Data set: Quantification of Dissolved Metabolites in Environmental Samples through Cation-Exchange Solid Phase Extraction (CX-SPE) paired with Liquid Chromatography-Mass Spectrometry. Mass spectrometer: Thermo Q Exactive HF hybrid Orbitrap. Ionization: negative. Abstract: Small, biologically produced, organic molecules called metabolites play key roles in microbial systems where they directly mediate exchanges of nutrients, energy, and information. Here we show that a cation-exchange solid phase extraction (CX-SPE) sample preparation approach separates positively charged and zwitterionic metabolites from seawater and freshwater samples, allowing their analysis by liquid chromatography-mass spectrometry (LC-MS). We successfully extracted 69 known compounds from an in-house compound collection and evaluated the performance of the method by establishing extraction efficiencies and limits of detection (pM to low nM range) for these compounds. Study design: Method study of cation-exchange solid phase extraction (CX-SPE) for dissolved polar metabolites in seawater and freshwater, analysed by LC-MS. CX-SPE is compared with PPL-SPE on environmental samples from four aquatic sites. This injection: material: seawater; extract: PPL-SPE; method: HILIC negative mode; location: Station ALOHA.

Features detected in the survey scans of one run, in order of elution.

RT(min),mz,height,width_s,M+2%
8.86,125.899,7.6e4,17,-
8.86,156.944,7.2e4,21,-
8.86,94.997,5.2e4,38,-
8.86,108.045,4.8e4,33,-
8.88,96.984,2.3e5,415,-
8.88,337.907,1.3e5,24,-
8.88,123.901,1.2e5,35,-
8.88,292.892,6.2e4,22,-
8.88,136.991,5.2e4,25,-
8.88,227.301,4.7e4,22,-
8.88,95.984,4.5e4,15,-
8.89,310.903,7.3e4,25,-
8.89,136.936,5.8e4,16,-
8.91,348.870,6.5e4,41,-
8.96,122.035,2.2e5,21,-
8.96,233.924,9.0e4,31,-
8.96,268.902,7.9e4,15,-
8.96,203.056,3.9e4,16,-
8.97,61.998,6.1e4,54,-
8.97,270.899,4.7e4,17,-
8.97,227.298,4.1e4,8,-
8.99,79.956,1.4e5,40,-
8.99,234.922,6.2e4,34,-
8.99,212.018,5.5e4,41,-
9.00,76.003,4.9e4,18,-
9.00,61.027,4.3e4,7,-
9.02,364.890,1.0e5,9,58
9.02,289.909,6.2e4,15,-
9.07,61.017,1.7e5,8,-
9.07,226.010,9.2e4,23,-
9.07,217.108,7.8e4,10,-
9.08,224.013,2.5e5,23,-
9.08,171.831,2.4e5,48,-
9.08,167.053,8.1e4,10,-
9.08,61.017,8.0e4,12,-
9.08,76.987,5.0e4,31,-
9.08,151.051,4.4e4,16,-
9.08,218.068,4.1e4,10,-
9.08,244.120,3.9e4,8,-
9.10,122.035,2.3e5,5,-
